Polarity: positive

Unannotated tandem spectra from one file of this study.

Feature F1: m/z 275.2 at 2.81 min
strong (>30%): 217.4
medium (5-30%): 51.0 77.1 86.3 95.5 111.0 120.5 128.2 167.1

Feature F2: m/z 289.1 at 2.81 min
strong (>30%): 53.0 54.2 57.4 93.1 114.2 121.1 147.0 163.2 220.1

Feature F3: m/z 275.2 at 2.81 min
strong (>30%): 275.2
medium (5-30%): 217.4 217.5
weak (<5%): 51.0 54.8 105.4 183.2 272.4

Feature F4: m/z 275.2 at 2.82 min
strong (>30%): 275.2
medium (5-30%): 52.5 56.6 82.5 86.6 87.6 89.4 93.9 111.5 217.7

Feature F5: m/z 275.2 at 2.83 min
strong (>30%): 275.2
medium (5-30%): 217.7
weak (<5%): 55.7 59.8 82.0 90.2 112.3 176.9 194.3 275.1

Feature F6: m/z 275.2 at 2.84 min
strong (>30%): 220.1 275.2
medium (5-30%): 54.7 56.2 81.2 83.0 86.4 92.8 128.0 142.2 148.9 177.2

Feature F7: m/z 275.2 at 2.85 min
strong (>30%): 275.2
medium (5-30%): 217.7
weak (<5%): 54.7 55.6 77.2 80.2 103.3 112.6 116.6 171.7

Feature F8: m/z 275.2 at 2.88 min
strong (>30%): 52.6 58.8 88.4 136.6 220.1 233.3 246.8 249.7

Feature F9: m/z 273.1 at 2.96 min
strong (>30%): 217.7
medium (5-30%): 51.2 104.3 139.3 146.7 163.9 198.2

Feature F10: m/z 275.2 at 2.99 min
strong (>30%): 275.2
medium (5-30%): 64.8 102.3 139.8 144.0 174.3 217.7 227.1
weak (<5%): 53.4 124.3

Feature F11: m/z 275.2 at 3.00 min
strong (>30%): 50.3 55.6 58.2 63.5 64.8 67.3 71.7 72.1 80.7 131.5 149.9 190.5 220.1 275.2

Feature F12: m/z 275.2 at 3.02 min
strong (>30%): 61.8 66.6 85.1 95.6 110.9 117.6 220.0 265.0

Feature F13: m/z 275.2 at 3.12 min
strong (>30%): 275.2
weak (<5%): 216.1 275.2

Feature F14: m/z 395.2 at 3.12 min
strong (>30%): 203.1
medium (5-30%): 220.1
weak (<5%): 51.5 74.8 79.3 93.6 166.5 216.6 288.3

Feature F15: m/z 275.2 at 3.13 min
strong (>30%): 275.2
weak (<5%): 275.2

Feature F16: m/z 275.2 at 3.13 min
strong (>30%): 275.2
medium (5-30%): 61.3

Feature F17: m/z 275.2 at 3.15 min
strong (>30%): 275.2
weak (<5%): 68.8 275.1 275.2 275.2

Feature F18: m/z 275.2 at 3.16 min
strong (>30%): 275.2

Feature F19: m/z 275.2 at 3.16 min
strong (>30%): 275.2
medium (5-30%): 53.2 54.3 61.4 67.0 74.5 100.2 168.4 220.1

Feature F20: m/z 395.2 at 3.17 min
strong (>30%): 203.1
medium (5-30%): 54.7 56.6 57.3 61.7 85.4 123.4 132.9 165.1 260.0

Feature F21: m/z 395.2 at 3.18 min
strong (>30%): 72.5 82.5 127.3 220.1 220.1 291.2

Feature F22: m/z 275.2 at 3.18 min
strong (>30%): 275.2
weak (<5%): 220.1

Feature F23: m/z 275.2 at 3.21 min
strong (>30%): 275.2
weak (<5%): 55.9 79.0 218.8 220.0 275.2

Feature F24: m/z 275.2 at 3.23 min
strong (>30%): 275.2
weak (<5%): 58.5 77.3 83.7 84.2 92.1 220.1 275.1

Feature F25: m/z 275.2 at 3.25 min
strong (>30%): 275.2
weak (<5%): 70.2 78.1 91.0 99.8 134.4 139.2 183.6 247.3

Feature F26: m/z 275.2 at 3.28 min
strong (>30%): 275.2
medium (5-30%): 132.8 220.1 231.3 248.7
weak (<5%): 55.8 56.6 60.0 66.4 69.7

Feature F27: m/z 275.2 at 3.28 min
strong (>30%): 118.7 155.1 220.1

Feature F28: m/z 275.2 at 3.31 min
strong (>30%): 275.2
medium (5-30%): 217.7
weak (<5%): 56.7 57.2 59.1 65.3 126.5 164.3 227.8

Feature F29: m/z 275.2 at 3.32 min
strong (>30%): 275.2
medium (5-30%): 105.1 131.9 140.7 154.1 215.3 220.1 254.8

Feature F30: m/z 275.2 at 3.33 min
strong (>30%): 275.2
medium (5-30%): 217.7
weak (<5%): 50.3 57.6 63.7 74.1 114.8 119.1 170.7 184.9 219.7 275.2

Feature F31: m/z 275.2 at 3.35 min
strong (>30%): 275.2
medium (5-30%): 56.4 64.1 109.1 162.8 220.1

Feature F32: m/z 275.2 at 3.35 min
strong (>30%): 275.2
medium (5-30%): 217.7 275.2
weak (<5%): 62.1 149.5 178.9 180.6 217.7 223.2

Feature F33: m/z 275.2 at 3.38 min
strong (>30%): 275.2
medium (5-30%): 217.7 217.7
weak (<5%): 55.4 76.6 101.1 115.7

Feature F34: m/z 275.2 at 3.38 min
strong (>30%): 275.2
medium (5-30%): 56.3 70.0 73.7 75.8 84.8 103.1 112.1 129.1 162.6 214.5 220.1

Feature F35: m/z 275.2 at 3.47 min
strong (>30%): 50.6 119.4 163.1 202.6 220.0 242.5

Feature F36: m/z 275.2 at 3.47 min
strong (>30%): 275.2
medium (5-30%): 217.7
weak (<5%): 51.9 52.0 57.8 91.1 217.5 217.7

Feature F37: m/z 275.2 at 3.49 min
strong (>30%): 56.6 74.4 83.6 96.6 121.4 125.9 146.8 154.8 167.3 195.7 216.1

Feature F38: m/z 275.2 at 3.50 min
strong (>30%): 275.2
medium (5-30%): 217.7
weak (<5%): 54.1 96.5 118.2 119.7 124.7 275.2

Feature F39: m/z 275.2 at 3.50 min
strong (>30%): 275.2
medium (5-30%): 96.9 104.2 110.9 114.3

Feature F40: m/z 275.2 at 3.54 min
strong (>30%): 275.2
medium (5-30%): 58.4 164.3 217.7 217.7 255.9

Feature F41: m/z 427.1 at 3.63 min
strong (>30%): 230.1 427.1
medium (5-30%): 215.8
weak (<5%): 69.1 122.7 173.1 175.0 199.0 231.1 292.8 379.1 380.0 427.1 427.2

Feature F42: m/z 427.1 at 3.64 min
strong (>30%): 230.1
medium (5-30%): 70.7 91.8 127.3 140.7 180.8 220.1 278.9

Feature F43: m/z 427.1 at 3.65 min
strong (>30%): 230.1 427.1
medium (5-30%): 215.8 215.8
weak (<5%): 111.7 145.4 175.0 200.2 201.5 204.9 215.0 233.3 304.3 380.0

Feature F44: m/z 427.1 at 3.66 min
strong (>30%): 50.2 60.0 63.0 65.7 73.8 87.9 108.5 128.2 135.8 159.8 220.1 230.1

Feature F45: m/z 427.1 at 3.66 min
strong (>30%): 53.4 104.7 105.9 125.7 146.3 215.5 219.9 220.1 220.1 271.8 414.1

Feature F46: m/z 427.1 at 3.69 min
strong (>30%): 58.0 67.7 84.2 114.6 124.0 126.7 126.7 162.8 215.8 220.1 230.1 303.0

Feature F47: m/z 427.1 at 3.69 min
strong (>30%): 215.8 230.1 427.1
medium (5-30%): 55.2 64.8 69.3 84.9 121.1 208.2 215.8 268.7
weak (<5%): 60.3

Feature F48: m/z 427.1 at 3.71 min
strong (>30%): 215.8 230.1 427.1
medium (5-30%): 111.2 152.2 154.5 163.1 199.7 215.8 247.0 288.4 304.2

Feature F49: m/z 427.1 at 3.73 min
strong (>30%): 50.1 56.6 59.6 59.8 70.2 74.7 115.7 220.1 260.6 285.1 296.0

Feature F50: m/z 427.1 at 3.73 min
strong (>30%): 50.2 50.4 50.8 54.6 88.4 100.4 108.9 133.4 147.9 171.1 204.1 220.1 294.1 392.0

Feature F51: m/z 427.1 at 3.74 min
strong (>30%): 215.8 215.8 230.1 427.1
medium (5-30%): 51.2 55.1 81.7 90.3 135.9 144.9 187.2 309.4

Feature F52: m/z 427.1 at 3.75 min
strong (>30%): 53.4 62.0 65.1 75.0 77.6 142.0 153.0 220.1

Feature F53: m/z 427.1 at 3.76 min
strong (>30%): 115.4 173.0 176.2 220.1 230.1 427.1
medium (5-30%): 63.5 373.9

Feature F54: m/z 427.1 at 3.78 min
strong (>30%): 215.8
medium (5-30%): 54.7 55.5 59.8 181.8 204.4 244.1 304.3 346.0 427.1

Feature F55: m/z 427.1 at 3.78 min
strong (>30%): 62.6 72.4 73.7 185.6 186.4 192.4 204.7 217.7 273.8 280.6 327.4

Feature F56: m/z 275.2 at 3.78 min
strong (>30%): 50.7 53.2 70.0 81.2 131.0 133.6 149.0 159.8 220.1

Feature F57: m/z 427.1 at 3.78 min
strong (>30%): 56.6 68.0 95.5 151.0 217.7 327.7 402.0

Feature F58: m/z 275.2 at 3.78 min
strong (>30%): 56.9 62.5 76.9 80.4 99.6 127.6 150.2 192.5 206.5 220.1

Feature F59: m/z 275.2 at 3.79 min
strong (>30%): 275.2
medium (5-30%): 220.1
weak (<5%): 57.3 72.9 73.3 73.5 84.0 88.3 119.8

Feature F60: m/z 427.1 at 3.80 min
strong (>30%): 217.7
medium (5-30%): 63.8 92.9 97.7 143.0 159.3 294.4
